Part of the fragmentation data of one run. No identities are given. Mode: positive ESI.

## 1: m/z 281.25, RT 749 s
strong (>30%): 245.2361 263.2445
medium (5-30%): 123.1080 169.1872 179.1706 207.1384 221.2133 223.1910 225.2370 235.2208
weak (<5%): 109.1350 137.1668 151.1304 205.1891

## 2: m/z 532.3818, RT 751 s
strong (>30%): 121.0643 133.0854 165.0905 177.1115 233.1891 277.2153 403.2312
medium (5-30%): 147.0799 191.1059 209.1165 315.1791 321.2413 359.2053 515.3559

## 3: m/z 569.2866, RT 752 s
strong (>30%): 135.0375 265.0762 285.1479 325.1765 327.1935 560.2095
medium (5-30%): 159.0791 173.1041 191.0814 283.1048 457.2292 497.1864 560.9126
weak (<5%): 475.2209

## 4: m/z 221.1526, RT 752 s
strong (>30%): 151.1140 165.0507 203.1909
medium (5-30%): 123.1561 133.1575 135.0966 137.0946 149.1198 163.1564 175.2054 177.1576 179.1727
weak (<5%): 83.0402

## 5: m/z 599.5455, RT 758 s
strong (>30%): 460.4558 487.4665
medium (5-30%): 140.1400 348.3687 486.5752 488.4685 581.5818
weak (<5%): 461.4665

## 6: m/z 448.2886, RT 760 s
strong (>30%): 390.2345
medium (5-30%): 430.3029 431.2713 439.7237 448.2902
weak (<5%): 290.1420 342.1540 391.1787 393.2134 413.2680 440.3340

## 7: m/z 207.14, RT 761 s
strong (>30%): 119.0747 123.1525 151.1011 189.1724
medium (5-30%): 56.9809 101.1299 107.1333 135.1627 137.1487 149.1308 161.1815 163.1714 165.1668 179.1677

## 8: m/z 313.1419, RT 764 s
strong (>30%): 135.0878 191.1523 205.0846
medium (5-30%): 91.0863 149.0717 239.1059 257.2642 284.3336 285.2949 295.2699
weak (<5%): 183.1311 215.2680 267.2589 277.2484

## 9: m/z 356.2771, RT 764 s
strong (>30%): 227.1799 339.2384
medium (5-30%): 320.2994 338.3122
weak (<5%): 311.3310

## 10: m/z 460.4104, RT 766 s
strong (>30%): 348.2820 443.3148 460.4140
medium (5-30%): 140.1166 227.2846 321.2821 349.2751 404.2028 442.3832
weak (<5%): 403.4468 415.2676

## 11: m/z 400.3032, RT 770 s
strong (>30%): 199.0722 200.0758 271.1533
medium (5-30%): 98.9834 101.0956 102.0986 121.0641 124.9990 133.0854 143.0097 165.0905 299.1625 300.1650 400.3080

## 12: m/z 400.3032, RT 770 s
strong (>30%): 383.2726
medium (5-30%): 299.1805 300.1896
weak (<5%): 199.0486

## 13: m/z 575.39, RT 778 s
strong (>30%): 558.3732
medium (5-30%): 515.3729 559.3876

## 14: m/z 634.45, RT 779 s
strong (>30%): 617.4428 626.0054
medium (5-30%): 562.9719 604.2873 616.8188

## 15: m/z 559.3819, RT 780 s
strong (>30%): 121.0642 133.0853 165.0904 233.1890 277.2150
medium (5-30%): 147.0798 149.0955 177.1115 209.1165 259.2049
weak (<5%): 131.0695 163.1111 191.1060 359.2051

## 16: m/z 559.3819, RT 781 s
strong (>30%): 277.1945 447.2586
medium (5-30%): 133.0441 177.0903 235.1829 255.0853 321.2297 323.2293 365.1707 471.3542 514.2964 515.3583 516.3682 541.3693

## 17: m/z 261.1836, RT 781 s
strong (>30%): 261.1838
medium (5-30%): 149.0592 177.0904 191.1060 243.1736
weak (<5%): 135.0800 139.1113 149.0956 173.0957 187.1113 201.1267 205.1216 217.1583 233.1508

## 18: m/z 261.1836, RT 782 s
strong (>30%): 177.1196 191.1364 243.2593
medium (5-30%): 135.0485 139.1516 149.0550 163.1721 187.2115 201.1032 203.1460 205.1665 215.2255 217.0915 233.2174

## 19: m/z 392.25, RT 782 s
strong (>30%): 307.1830 308.1855
medium (5-30%): 306.1801 374.2419
weak (<5%): 290.1800 309.1692 364.2507

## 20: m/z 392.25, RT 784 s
strong (>30%): 307.2600 308.2393 374.2805
medium (5-30%): 290.2419 306.2940 309.2086
weak (<5%): 289.2199 364.3214 375.0100

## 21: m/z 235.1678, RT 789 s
strong (>30%): 235.1685
medium (5-30%): 151.0748 165.0905 179.1060 217.1581
weak (<5%): 95.0849 97.1006 123.0435 137.0593 147.0799 161.0956 175.1112 193.1217 207.1737

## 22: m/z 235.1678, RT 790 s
strong (>30%): 97.1059 151.0914 165.1169 179.1111 217.1551
medium (5-30%): 69.0984 111.1231 123.1180 137.0970 161.1202 175.2130 189.2259 193.1131 207.1477

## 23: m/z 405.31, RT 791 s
strong (>30%): 303.1829 375.2808
medium (5-30%): 169.1788 170.1683 387.2643
weak (<5%): 303.8530

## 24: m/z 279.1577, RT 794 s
strong (>30%): 205.0720
medium (5-30%): 149.0473 261.2090

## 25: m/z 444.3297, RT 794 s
strong (>30%): 121.0642 133.0854 165.0904 315.1789
medium (5-30%): 147.0799 177.1113 209.1164 227.1269 233.1890 271.1533 277.2151 427.3033
weak (<5%): 321.2411

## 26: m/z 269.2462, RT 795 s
strong (>30%): 109.1006 123.1163 127.1112 137.1320 149.1318 163.1474 191.1787 233.2256 269.2457
medium (5-30%): 95.0848 111.1163 121.1006 151.1475 177.1631

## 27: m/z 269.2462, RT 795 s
strong (>30%): 109.1125 123.0987 127.1066 233.2157
medium (5-30%): 95.1119 137.1714 149.1262 163.1593 177.1732 191.2219 193.1792 207.2153 225.2268 251.2109

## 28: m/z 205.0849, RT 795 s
strong (>30%): 135.1146 149.1247 177.2041
medium (5-30%): 121.1585 123.1344 147.1563 159.1837 161.0935 187.1914
weak (<5%): 107.0876

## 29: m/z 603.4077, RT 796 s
strong (>30%): 121.0643 133.0855 147.0801 165.0906 233.1893 277.2154
medium (5-30%): 93.0693 135.0802 149.0957 163.1115 177.1119 177.1272 209.1169
weak (<5%): 119.0489

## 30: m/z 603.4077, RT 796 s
strong (>30%): 277.2255 321.2197 491.3098 515.3579 559.4301
medium (5-30%): 133.0521 177.1329 265.1570 279.1349 299.1985 303.2471 309.1616 558.3550 585.4231

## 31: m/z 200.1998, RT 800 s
strong (>30%): 182.1579 183.2220
medium (5-30%): 100.1194 114.1454 126.1525 135.9726 138.1157 140.1639 143.9953 152.0769 158.0943 159.0962 165.1407 197.1710

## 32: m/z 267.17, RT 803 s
strong (>30%): 211.1326
medium (5-30%): 99.0161 155.0557 231.2889 249.2390

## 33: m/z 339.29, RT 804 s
strong (>30%): 321.2963
medium (5-30%): 149.0802 151.1408 217.1284 269.1092 275.2839 283.1564 293.2875 303.2727 339.2929
weak (<5%): 285.3243

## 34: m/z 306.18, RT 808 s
strong (>30%): 306.1799
medium (5-30%): 213.2398 222.1229
weak (<5%): 91.0534 92.0568 212.2365 223.1070

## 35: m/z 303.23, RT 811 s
strong (>30%): 233.1761
medium (5-30%): 212.2207 247.2571 285.2373
weak (<5%): 149.1517 219.2338 257.3145 275.2953

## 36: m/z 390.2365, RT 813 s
strong (>30%): 306.2202 390.2382
medium (5-30%): 307.1673 362.2633
weak (<5%): 223.1403

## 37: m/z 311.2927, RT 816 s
strong (>30%): 109.1037 123.1102 151.1406 165.1719 275.2711 293.2709
medium (5-30%): 95.1063 127.1102 137.1132 149.1709 179.1796 191.1796 233.2342 255.1248

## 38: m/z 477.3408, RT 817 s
strong (>30%): 390.2408
medium (5-30%): 459.3984
weak (<5%): 419.4778 460.3126

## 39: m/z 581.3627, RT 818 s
strong (>30%): 481.1927 525.1684 563.3244 564.3981 572.6099
medium (5-30%): 472.6620 481.8809 518.8458 521.4420 523.2780 526.1698 537.7504 546.2953 549.3296

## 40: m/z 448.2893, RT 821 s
strong (>30%): 390.2620 439.8250
medium (5-30%): 430.3708 431.4322
weak (<5%): 390.8749 403.2481

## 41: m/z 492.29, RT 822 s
strong (>30%): 379.3152 380.3097 405.2675 447.1900 474.4322 475.3631 483.8561
medium (5-30%): 209.2431 341.2180 363.3496 391.3034 429.3628 432.4966 457.2206

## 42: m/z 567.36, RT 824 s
strong (>30%): 485.3117
medium (5-30%): 301.1063 486.3083 509.3660 511.3594 538.0132 549.4529 550.3684 559.2857
weak (<5%): 202.1039 227.2433 385.3731 445.3163 508.3260

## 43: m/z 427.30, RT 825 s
strong (>30%): 121.0642 133.0854 165.0904 209.1164 277.2151 315.1788
medium (5-30%): 147.0799 177.1114 227.1270 233.1890 271.1526
weak (<5%): 427.3007

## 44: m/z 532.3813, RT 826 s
strong (>30%): 121.0643 133.0855 165.0905 233.1892 277.2154 403.2313
medium (5-30%): 147.0800 177.1115 191.1059 209.1166 315.1790 321.2415 359.2053 515.3564

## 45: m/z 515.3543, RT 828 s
strong (>30%): 321.2679 403.2316
medium (5-30%): 133.0795 177.1304 209.1068 277.2502 315.2039 427.3001 471.3600
weak (<5%): 221.1284 279.1418 303.2508 409.2703

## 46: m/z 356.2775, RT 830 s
strong (>30%): 227.0739 339.2329
medium (5-30%): 268.2048 320.2896
weak (<5%): 300.2272

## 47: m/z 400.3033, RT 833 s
strong (>30%): 383.2971
medium (5-30%): 299.1745 300.2006 382.4074
weak (<5%): 199.0968

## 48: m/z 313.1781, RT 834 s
strong (>30%): 191.1059
medium (5-30%): 135.0799 149.0592 163.0747 163.1112 284.2937
weak (<5%): 107.0485 285.2972

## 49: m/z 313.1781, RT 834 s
strong (>30%): 191.1252
medium (5-30%): 284.3143 295.2094
weak (<5%): 135.0961 285.2765

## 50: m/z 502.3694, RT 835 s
strong (>30%): 485.3931
medium (5-30%): 361.2906 373.1944 484.4813 493.8480

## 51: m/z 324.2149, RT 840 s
strong (>30%): 279.1981 306.3041 307.2868
medium (5-30%): 268.2083 278.3175 288.2971 289.3149 296.3591
weak (<5%): 184.2040 266.2799 305.3545

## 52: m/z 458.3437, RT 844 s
strong (>30%): 103.0384 121.0642 133.0853 165.0904 247.2046
medium (5-30%): 135.0798 147.0800 149.0956 177.1115 209.1162 277.2141 291.2307 315.1791
weak (<5%): 233.1897

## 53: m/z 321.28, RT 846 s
strong (>30%): 303.2332
medium (5-30%): 123.1564 149.1325 209.1458 219.1748 233.2410 235.2875 237.2142 263.2010 265.1714 275.2435 285.2125 291.1683 304.1470

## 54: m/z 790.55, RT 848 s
strong (>30%): 605.6289 773.5919
medium (5-30%): 227.1856
weak (<5%): 359.2617

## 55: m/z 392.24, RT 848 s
strong (>30%): 307.1833 308.1905 374.2416 392.2441
medium (5-30%): 290.1810 306.1797
weak (<5%): 262.1772 289.1768 309.1711

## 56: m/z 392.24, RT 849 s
strong (>30%): 308.1990 374.2367
medium (5-30%): 289.1326 290.1527 306.1685 307.1773 309.2004
weak (<5%): 375.3182

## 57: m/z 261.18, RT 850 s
strong (>30%): 177.1303 191.1168 243.2079
medium (5-30%): 135.0607 139.1010 149.1129 163.1480 175.1913 187.1486 201.2269 203.1794 205.1255 217.1717 233.1563

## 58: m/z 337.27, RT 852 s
strong (>30%): 319.2478
medium (5-30%): 151.1539 177.1378 191.1631 209.1954 279.2795 281.0869 291.2587 301.2404 320.2905
weak (<5%): 123.1366 237.1135 251.1799 263.1916

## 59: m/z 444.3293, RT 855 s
strong (>30%): 121.0642 133.0853 165.0903 315.1787
medium (5-30%): 147.0798 177.1113 209.1162 227.1266 233.1890 271.1530 277.2150 427.3032

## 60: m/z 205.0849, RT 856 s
strong (>30%): 135.1066 149.0216
medium (5-30%): 109.0863 163.1610 177.1447 187.1162
weak (<5%): 161.1444

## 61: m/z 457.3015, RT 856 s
strong (>30%): 399.2395
medium (5-30%): 439.3469 440.3458
weak (<5%): 313.1727 401.2827

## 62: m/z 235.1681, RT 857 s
strong (>30%): 151.0748 165.0905 235.1685
medium (5-30%): 95.0849 123.0436 135.0801 137.0593 147.0800 161.0956 175.1111 179.1060 193.1216 217.1580
weak (<5%): 149.0956

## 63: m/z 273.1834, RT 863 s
strong (>30%): 255.1490
medium (5-30%): 135.1192 149.1352 189.1487 203.1241 217.1185 245.2719 255.9953
weak (<5%): 163.1256 231.2189

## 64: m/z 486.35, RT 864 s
strong (>30%): 399.2875 441.3296 468.2785
medium (5-30%): 271.1444 292.3380 315.1729 357.1861 359.2054 360.2289 374.2702 423.2898 427.2619 469.3525 477.5836

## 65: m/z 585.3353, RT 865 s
strong (>30%): 216.1096 371.2069
medium (5-30%): 298.1601 538.3630
weak (<5%): 159.0470 331.2075 453.3378

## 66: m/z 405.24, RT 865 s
strong (>30%): 170.1409 303.1805 375.2503
medium (5-30%): 169.1331 291.1933 321.1912

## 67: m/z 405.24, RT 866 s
strong (>30%): 303.2066 375.2753
medium (5-30%): 170.1675
weak (<5%): 169.1631 387.3275

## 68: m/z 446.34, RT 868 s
strong (>30%): 133.0854 316.1821 317.1844
medium (5-30%): 121.0641 122.0674 134.0888 165.0905 166.0936 209.1167 210.1198 278.2185 279.2213 315.1786 429.3093

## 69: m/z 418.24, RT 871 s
strong (>30%): 334.1865 418.2430
medium (5-30%): 260.1129 315.1802 316.1632 317.1835 372.2508
weak (<5%): 149.0590 204.1016 288.1935 292.2010 344.1696 400.2271 400.3261

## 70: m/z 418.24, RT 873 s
strong (>30%): 316.1736 355.3379 372.2814 400.3115 401.2702
medium (5-30%): 232.1951 292.1061 317.1961 334.2129 362.2365 373.2161 374.3091 382.4057 383.2631

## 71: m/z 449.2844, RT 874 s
strong (>30%): 392.2142 405.2621 432.2314 433.3506
medium (5-30%): 386.6567 387.2866 394.1188 395.0839 404.3798 406.2927 407.3336 414.3636 415.2465 418.2987

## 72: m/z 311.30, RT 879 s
strong (>30%): 109.1167 123.1213 151.1563 165.1612 275.2633 293.2753
medium (5-30%): 95.1038 127.1095 137.1352 179.1445 191.1649 205.1670 233.2203 255.1230

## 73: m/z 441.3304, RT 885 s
strong (>30%): 315.1624
medium (5-30%): 334.9905 381.3132 423.2547 424.3460 432.6646
weak (<5%): 132.9607 291.2899 385.1973

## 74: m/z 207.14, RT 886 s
strong (>30%): 101.0557 123.1601 137.1229 149.1606 151.1316 163.1203 189.1529
medium (5-30%): 56.9442 161.1305 165.1549 179.2153
weak (<5%): 101.9283 147.1578 175.1876

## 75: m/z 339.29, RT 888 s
strong (>30%): 321.3098
medium (5-30%): 151.1425 217.1275 275.2663 283.1511 293.2442 303.3032

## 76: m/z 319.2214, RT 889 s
strong (>30%): 197.1295 263.1143 301.2136
medium (5-30%): 137.1782 149.0518 151.1072 165.1126 179.1259 191.1208 207.0430 217.1346 273.2559 283.2743
weak (<5%): 135.0602

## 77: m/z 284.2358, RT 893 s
strong (>30%): 248.2459 266.2841
medium (5-30%): 123.1049 228.2667 240.2790
weak (<5%): 109.0855 124.1242 150.1942

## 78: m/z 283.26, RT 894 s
strong (>30%): 247.2885 265.2569
medium (5-30%): 95.1045 99.0981 109.1421 123.1500 137.1364 151.1379 165.1560 177.2298 227.1646 237.2014 239.2932
weak (<5%): 205.2412

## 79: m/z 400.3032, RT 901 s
strong (>30%): 383.2812
medium (5-30%): 299.2446 300.2023 355.2633 382.3313
weak (<5%): 337.4095

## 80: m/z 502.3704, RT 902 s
strong (>30%): 485.4001
medium (5-30%): 361.3219 373.2089 484.5433

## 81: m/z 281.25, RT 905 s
strong (>30%): 245.2094 263.2543
medium (5-30%): 123.0943 205.1986 206.1267 207.1102 221.1636 223.2091 225.2426 235.1937 239.2754
weak (<5%): 155.1451 197.1546 264.3116

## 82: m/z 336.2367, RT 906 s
strong (>30%): 301.3673 319.3094
medium (5-30%): 184.2336 240.2847 252.1895 318.2896
weak (<5%): 123.1585 198.1836 212.2122 224.2555 254.2521 266.2870 280.2260 300.2488

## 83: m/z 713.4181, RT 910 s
strong (>30%): 216.0899 298.1675 499.2877
medium (5-30%): 416.2526 500.2777 581.3958 613.5270 695.6086 696.4698
weak (<5%): 159.0747 299.2510 582.4461 704.3726

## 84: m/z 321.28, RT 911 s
strong (>30%): 303.2830
medium (5-30%): 109.1142 123.1353 137.0870 149.1297 151.1103 209.1742 233.1533 237.2777 263.2611 265.1868 285.2825 291.2890 304.2345

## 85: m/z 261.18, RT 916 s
strong (>30%): 149.0556 177.1179 191.1102 243.1883 261.1799
medium (5-30%): 107.0248 135.1251 139.0933 187.1098 201.2523 203.1540 205.1452 217.1489 233.2270

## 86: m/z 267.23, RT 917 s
strong (>30%): 249.2205 267.2307
medium (5-30%): 95.0849 109.1007 113.0591 123.1163 137.1320 151.1475 165.1268 165.1633 179.1424 183.1373 221.2255 231.2098

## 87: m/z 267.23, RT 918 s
strong (>30%): 249.2172
medium (5-30%): 109.0865 123.0845 137.0849 151.1064 165.1961 179.1619 183.1873 193.1664 197.1527 209.1361 211.1186 221.1916 231.1756

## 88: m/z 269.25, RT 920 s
strong (>30%): 233.2086 251.1954
medium (5-30%): 109.0838 123.0826 127.0801 137.1081 149.1537 151.0916 163.1814 165.1211 191.1425 209.1764 213.2231 223.2273

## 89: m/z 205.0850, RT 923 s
strong (>30%): 135.1345 149.0790
medium (5-30%): 121.1142 163.1636 187.1962

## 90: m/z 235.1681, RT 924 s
strong (>30%): 235.1685
medium (5-30%): 137.0592 151.0748 161.0956 165.0905 179.1060 217.1581
weak (<5%): 95.0848 123.0436 135.0799 147.0800 175.1111 193.1216 207.1735

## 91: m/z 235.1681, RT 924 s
strong (>30%): 151.1363 165.1396 179.1409 217.1729
medium (5-30%): 69.0864 111.1218 113.0942 123.1382 137.0969 161.1611 175.1436 189.1953 193.1690 207.1817

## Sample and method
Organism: Homo sapiens
MS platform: LTQ Orbitrap Velos
This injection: treatment: mock infection; time: 24 h; method: lipidomics, positive mode, HSS T3 column, LTQ Orbitrap Velos; material: primary human microvascular endothelial cells; extract: MPLEx chloroform phase (lipids)
Data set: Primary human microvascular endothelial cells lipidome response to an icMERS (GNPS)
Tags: omics, lipidomics, MERS-CoV
